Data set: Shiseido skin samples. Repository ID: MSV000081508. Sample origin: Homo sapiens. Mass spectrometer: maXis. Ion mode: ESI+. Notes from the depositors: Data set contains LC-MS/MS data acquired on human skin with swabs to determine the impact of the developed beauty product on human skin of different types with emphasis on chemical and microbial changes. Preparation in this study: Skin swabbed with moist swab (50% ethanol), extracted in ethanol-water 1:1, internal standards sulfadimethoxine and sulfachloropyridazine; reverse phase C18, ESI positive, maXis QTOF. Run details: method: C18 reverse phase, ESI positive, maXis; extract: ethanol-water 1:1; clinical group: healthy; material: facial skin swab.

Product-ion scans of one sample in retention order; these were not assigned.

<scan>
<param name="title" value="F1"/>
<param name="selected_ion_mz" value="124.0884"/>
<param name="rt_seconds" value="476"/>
<moz>107.061 124.088</moz>
<height>0.086 1.000</height>
</scan>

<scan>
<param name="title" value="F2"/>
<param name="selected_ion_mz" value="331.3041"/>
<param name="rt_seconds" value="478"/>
<moz>99.061 117.070 149.056 191.083 275.077 284.813 288.077 313.206 313.280 313.312 314.301 315.739 328.792 329.176</moz>
<height>0.804 0.287 1.000 0.410 0.729 0.877 0.483 0.558 0.565 0.394 0.303 0.279 0.148 0.738</height>
</scan>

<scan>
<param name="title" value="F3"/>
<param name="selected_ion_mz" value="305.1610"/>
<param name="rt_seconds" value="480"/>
<moz>164.908 193.086 238.914 253.913 303.181 305.158</moz>
<height>0.061 0.085 0.051 0.076 0.047 1.000</height>
</scan>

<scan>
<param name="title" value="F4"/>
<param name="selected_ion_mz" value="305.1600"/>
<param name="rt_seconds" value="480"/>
<moz>204.127 214.250 245.880 253.914 263.892 281.986 303.138 303.166 303.230 305.156</moz>
<height>0.089 0.060 0.063 0.053 0.076 0.066 0.022 0.050 0.045 1.000</height>
</scan>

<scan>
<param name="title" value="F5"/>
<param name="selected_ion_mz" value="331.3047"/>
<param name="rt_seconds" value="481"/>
<moz>81.004 111.114 239.235 255.829 303.876 311.872 313.292 315.047 329.185 331.306</moz>
<height>0.196 0.132 0.155 0.119 0.177 0.196 0.096 0.087 0.113 1.000</height>
</scan>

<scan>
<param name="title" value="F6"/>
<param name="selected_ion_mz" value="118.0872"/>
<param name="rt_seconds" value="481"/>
<moz>99.513 118.087</moz>
<height>0.063 1.000</height>
</scan>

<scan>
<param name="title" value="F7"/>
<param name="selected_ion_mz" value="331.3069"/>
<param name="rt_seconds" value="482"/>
<moz>79.020 83.023 95.014 95.091 97.104 113.078 117.069 131.090 155.151 162.908 180.923 255.803 278.868 313.290</moz>
<height>0.322 0.335 0.304 0.148 0.422 0.430 0.304 0.448 0.296 0.448 0.574 0.174 0.313 1.000</height>
</scan>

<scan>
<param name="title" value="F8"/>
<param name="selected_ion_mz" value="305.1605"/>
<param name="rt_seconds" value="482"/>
<moz>91.870 184.893 185.889 235.957 246.265 265.890 278.894 280.903 281.901 302.854 303.142 305.159</moz>
<height>0.020 0.101 0.076 0.057 0.027 0.051 0.013 0.070 0.062 0.042 0.119 1.000</height>
</scan>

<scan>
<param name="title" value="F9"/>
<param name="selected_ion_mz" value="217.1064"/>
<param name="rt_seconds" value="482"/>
<moz>176.954 190.895 210.922 217.106</moz>
<height>0.085 0.044 0.104 1.000</height>
</scan>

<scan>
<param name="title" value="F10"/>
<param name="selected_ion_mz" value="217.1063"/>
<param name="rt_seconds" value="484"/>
<moz>135.926 143.083 153.938 176.081 217.107</moz>
<height>0.200 0.136 0.195 0.131 1.000</height>
</scan>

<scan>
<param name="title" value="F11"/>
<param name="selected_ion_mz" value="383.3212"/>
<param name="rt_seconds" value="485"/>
<moz>85.101 99.040 127.114 209.188 225.163 237.104 276.979 322.310 324.321 351.846 380.277 381.164</moz>
<height>1.000 0.938 0.485 0.897 0.877 0.701 0.804 0.485 0.691 0.371 0.413 0.454</height>
</scan>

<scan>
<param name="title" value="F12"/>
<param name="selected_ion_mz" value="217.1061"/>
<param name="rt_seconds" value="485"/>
<moz>176.108 180.877 217.103</moz>
<height>0.054 0.104 1.000</height>
</scan>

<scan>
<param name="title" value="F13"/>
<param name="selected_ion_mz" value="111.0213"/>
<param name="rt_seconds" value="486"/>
<moz>100.013 107.923 109.021</moz>
<height>0.630 0.281 1.000</height>
</scan>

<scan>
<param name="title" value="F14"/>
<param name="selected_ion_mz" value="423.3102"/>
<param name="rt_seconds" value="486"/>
<moz>112.083 163.153 201.135 205.159 221.114 231.200 320.845 327.778 413.785 423.304</moz>
<height>0.081 0.069 0.045 0.048 0.055 0.052 0.062 0.038 0.051 1.000</height>
</scan>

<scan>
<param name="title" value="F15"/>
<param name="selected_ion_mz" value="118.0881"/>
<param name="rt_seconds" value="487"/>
<moz>108.520 118.087</moz>
<height>0.069 1.000</height>
</scan>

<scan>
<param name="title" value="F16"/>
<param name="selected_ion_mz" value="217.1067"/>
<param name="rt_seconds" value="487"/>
<moz>80.949 96.088 136.075 155.067 200.078 217.103</moz>
<height>0.097 0.174 0.038 0.026 0.046 1.000</height>
</scan>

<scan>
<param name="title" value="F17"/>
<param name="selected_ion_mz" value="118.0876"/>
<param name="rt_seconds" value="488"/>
<moz>98.964 118.084</moz>
<height>0.104 1.000</height>
</scan>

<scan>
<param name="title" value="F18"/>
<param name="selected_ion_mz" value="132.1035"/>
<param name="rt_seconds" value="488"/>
<moz>97.010 100.014 100.985 116.977 117.041 117.958 132.105</moz>
<height>0.550 0.718 0.705 0.678 0.638 0.483 1.000</height>
</scan>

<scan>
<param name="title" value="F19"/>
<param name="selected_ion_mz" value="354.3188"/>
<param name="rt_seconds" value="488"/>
<moz>111.119 131.090 135.000 157.996 175.134 277.250 306.839 312.888 329.107 331.302 332.301 332.831 349.303 350.306</moz>
<height>0.257 0.404 0.184 0.284 0.216 0.254 0.196 0.257 0.249 1.000 0.330 0.199 0.281 0.211</height>
</scan>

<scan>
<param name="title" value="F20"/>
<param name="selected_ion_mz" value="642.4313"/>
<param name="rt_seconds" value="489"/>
<moz>118.087 133.084 255.123 305.173 309.280 505.291 559.288 587.423 625.992 639.431 639.776 639.949 640.724 642.422</moz>
<height>0.102 0.196 0.118 0.095 0.131 0.090 0.092 0.086 0.099 0.125 0.117 0.141 0.097 1.000</height>
</scan>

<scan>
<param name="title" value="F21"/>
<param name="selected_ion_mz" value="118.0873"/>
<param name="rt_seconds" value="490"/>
<moz>118.086</moz>
<height>1.000</height>
</scan>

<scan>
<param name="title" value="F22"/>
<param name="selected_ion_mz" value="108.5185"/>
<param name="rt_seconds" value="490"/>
<moz>99.516 108.519</moz>
<height>1.000 0.875</height>
</scan>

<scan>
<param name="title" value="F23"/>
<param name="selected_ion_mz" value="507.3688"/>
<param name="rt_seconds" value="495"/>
<moz>169.029 229.142 260.781 313.268 326.999 327.207 339.246 342.793 371.228 373.722 444.798 487.806 505.341 507.364</moz>
<height>0.127 0.144 0.092 0.074 0.124 0.150 0.086 0.083 0.119 0.148 0.151 0.085 0.085 1.000</height>
</scan>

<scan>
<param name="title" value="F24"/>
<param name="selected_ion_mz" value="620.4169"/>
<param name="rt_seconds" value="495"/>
<moz>173.087 177.114 257.154 283.258 315.243 333.954 394.167 457.751 462.176 565.404 587.451 607.060 609.900 620.408</moz>
<height>0.232 0.254 0.265 0.309 0.268 0.304 0.240 0.210 0.193 0.215 0.232 0.265 0.229 1.000</height>
</scan>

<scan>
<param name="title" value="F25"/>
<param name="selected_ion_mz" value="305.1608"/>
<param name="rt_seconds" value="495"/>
<moz>201.115 221.870 223.115 234.894 245.904 261.898 280.903 281.895 303.146 305.160</moz>
<height>0.030 0.051 0.030 0.042 0.052 0.039 0.040 0.063 0.036 1.000</height>
</scan>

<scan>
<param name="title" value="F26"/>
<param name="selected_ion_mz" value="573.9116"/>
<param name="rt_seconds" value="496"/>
<moz>134.088 177.123 211.245 254.140 298.991 337.309 421.810 436.779 531.558 565.396 565.900 569.561 570.392 572.411</moz>
<height>0.633 0.833 0.567 0.560 0.646 0.747 0.680 0.547 0.633 1.000 0.773 0.593 0.653 0.753</height>
</scan>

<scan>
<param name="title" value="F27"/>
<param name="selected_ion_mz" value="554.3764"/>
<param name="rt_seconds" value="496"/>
<moz>154.979 177.112 190.903 197.224 270.232 309.225 333.181 360.874 370.741 424.767 429.407 448.415 450.683 472.833</moz>
<height>0.856 0.635 1.000 0.771 0.644 0.830 0.864 0.661 0.830 0.686 0.627 0.711 0.720 0.729</height>
</scan>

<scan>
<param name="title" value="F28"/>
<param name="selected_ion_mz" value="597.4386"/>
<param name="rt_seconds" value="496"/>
<moz>133.085 254.141 254.217 275.160 283.178 309.189 327.949 340.323 352.349 426.786 484.298 562.414 594.374 595.377</moz>
<height>0.661 0.617 0.835 0.652 0.409 0.444 0.826 0.530 0.522 1.000 0.696 0.452 0.435 0.591</height>
</scan>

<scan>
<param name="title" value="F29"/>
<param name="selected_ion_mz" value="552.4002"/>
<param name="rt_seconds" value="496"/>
<moz>95.044 133.086 166.089 197.078 243.165 377.236 384.738 396.237 400.786 463.277 487.338 513.395 525.290 548.873</moz>
<height>0.800 0.918 0.973 0.773 0.954 0.982 0.791 0.918 0.918 0.782 0.800 0.773 0.891 1.000</height>
</scan>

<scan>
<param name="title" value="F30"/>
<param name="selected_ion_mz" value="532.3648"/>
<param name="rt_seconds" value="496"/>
<moz>145.880 175.093 175.106 229.149 289.166 339.285 344.765 393.305 398.889 465.228 486.978 493.385 506.740 525.303</moz>
<height>0.798 0.865 0.817 1.000 0.980 0.558 0.538 0.596 0.798 0.740 0.740 0.711 0.558 1.000</height>
</scan>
